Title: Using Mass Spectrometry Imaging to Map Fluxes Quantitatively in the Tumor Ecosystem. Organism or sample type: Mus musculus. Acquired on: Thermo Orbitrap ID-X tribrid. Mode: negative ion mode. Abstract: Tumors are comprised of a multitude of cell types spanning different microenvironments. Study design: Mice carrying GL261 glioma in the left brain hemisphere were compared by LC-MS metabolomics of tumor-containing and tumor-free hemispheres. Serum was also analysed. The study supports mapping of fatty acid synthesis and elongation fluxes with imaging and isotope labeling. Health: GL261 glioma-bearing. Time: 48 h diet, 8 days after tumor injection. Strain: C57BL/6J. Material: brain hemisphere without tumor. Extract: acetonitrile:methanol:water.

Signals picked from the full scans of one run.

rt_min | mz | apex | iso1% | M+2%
1.77 | 117.927 | 4.2e3 | - | -
1.77 | 93.009 | 3.1e3 | - | -
1.77 | 583.343 | 3.0e3 | - | -
1.77 | 248.080 | 2.3e3 | - | -
1.77 | 221.155 | 2.1e3 | - | -
1.77 | 663.571 | 2.1e3 | - | -
1.77 | 238.108 | 1.8e3 | - | -
1.80 | 237.124 | 3.3e4 | 14 | -
1.80 | 452.279 | 2.3e4 | 20 | -
1.80 | 584.354 | 1.1e4 | 47 | 12
1.80 | 77.970 | 6.3e3 | - | -
1.80 | 159.066 | 5.2e3 | - | -
1.80 | 540.332 | 5.1e3 | - | -
1.80 | 409.237 | 5.0e3 | - | -
1.80 | 100.926 | 4.6e3 | - | -
1.80 | 178.051 | 2.6e3 | - | -
1.80 | 145.050 | 2.4e3 | - | -
1.80 | 339.199 | 2.0e3 | - | -
1.80 | 326.188 | 1.6e3 | - | -
1.83 | 117.056 | 1.4e4 | - | -
1.83 | 143.035 | 1.3e4 | - | -
1.83 | 129.056 | 1.2e4 | - | -
1.83 | 175.025 | 8.4e3 | - | -
1.83 | 147.066 | 8.2e3 | - | -
1.83 | 123.902 | 8.1e3 | - | -
1.83 | 114.936 | 7.5e3 | - | -
1.83 | 221.030 | 7.2e3 | - | -
1.83 | 101.024 | 6.2e3 | - | -
1.83 | 159.029 | 6.0e3 | - | -
1.83 | 125.024 | 5.9e3 | - | -
1.83 | 155.035 | 5.5e3 | - | -
1.83 | 131.034 | 5.5e3 | - | -
1.83 | 133.050 | 5.3e3 | - | -
1.83 | 79.957 | 5.1e3 | - | -
1.83 | 116.934 | 4.4e3 | - | -
1.83 | 161.082 | 4.0e3 | - | -
1.83 | 99.020 | 3.6e3 | - | -
1.83 | 89.002 | 3.6e3 | - | -
1.83 | 110.975 | 3.2e3 | - | -
1.83 | 97.029 | 3.2e3 | - | -
1.83 | 175.061 | 2.8e3 | - | -
1.83 | 127.040 | 2.7e3 | - | -
1.83 | 185.045 | 2.5e3 | - | -
1.83 | 123.045 | 2.4e3 | - | -
1.83 | 157.050 | 2.3e3 | - | -
1.83 | 265.148 | 2.2e3 | - | -
1.83 | 215.092 | 2.1e3 | - | -
1.83 | 261.135 | 1.8e3 | - | -
1.86 | 481.246 | 3.3e4 | 71 | -
1.86 | 134.047 | 3.0e4 | - | -
1.86 | 236.005 | 2.9e4 | - | -
1.86 | 103.039 | 2.5e4 | - | -
1.86 | 157.014 | 1.6e4 | - | -
1.86 | 71.014 | 1.3e4 | - | -
1.86 | 101.943 | 1.2e4 | - | -
1.86 | 101.999 | 1.1e4 | - | -
1.86 | 139.003 | 9.4e3 | - | -
1.86 | 213.012 | 9.3e3 | - | -
1.86 | 141.019 | 8.3e3 | - | -
1.86 | 101.942 | 8.2e3 | - | -
1.86 | 101.998 | 7.8e3 | - | -
1.86 | 121.039 | 7.7e3 | - | -
1.86 | 113.024 | 7.4e3 | - | -
1.86 | 79.030 | 6.5e3 | - | -
1.86 | 157.123 | 6.5e3 | - | -
1.86 | 89.013 | 6.5e3 | - | -
1.86 | 173.045 | 6.0e3 | - | -
1.86 | 102.055 | 5.7e3 | - | -
1.86 | 95.014 | 5.0e3 | - | -
1.86 | 166.017 | 5.0e3 | - | -
1.86 | 173.082 | 5.0e3 | - | -
1.86 | 92.022 | 4.5e3 | - | -
1.86 | 143.108 | 4.5e3 | - | -
1.86 | 171.030 | 4.3e3 | - | -
1.86 | 74.991 | 4.1e3 | - | -
1.86 | 270.812 | 4.0e3 | - | -
1.86 | 151.051 | 3.7e3 | - | -
1.86 | 161.045 | 3.6e3 | - | -
1.86 | 140.986 | 3.6e3 | - | -
1.86 | 93.019 | 3.5e3 | - | -
1.86 | 281.249 | 3.4e3 | - | -
1.86 | 155.001 | 2.4e3 | - | -
1.86 | 169.014 | 2.3e3 | - | -
1.86 | 173.009 | 2.2e3 | - | -
1.86 | 113.035 | 2.2e3 | - | -
1.86 | 84.009 | 2.2e3 | - | -
1.86 | 147.030 | 1.7e3 | - | -
1.86 | 94.030 | 1.6e3 | - | -
1.89 | 130.051 | 1.4e4 | - | -
1.89 | 117.019 | 9.3e3 | - | -
1.89 | 189.004 | 8.4e3 | - | -
1.89 | 161.009 | 6.2e3 | - | -
1.89 | 102.056 | 2.3e3 | - | -
1.89 | 132.929 | 2.3e3 | - | -
1.92 | 186.045 | 3.3e4 | - | -
1.92 | 709.018 | 2.5e3 | - | -
1.95 | 281.099 | 2.1e4 | - | -
1.95 | 325.184 | 7.1e3 | - | -
1.95 | 77.969 | 5.7e3 | - | -
1.95 | 181.050 | 5.5e3 | - | -
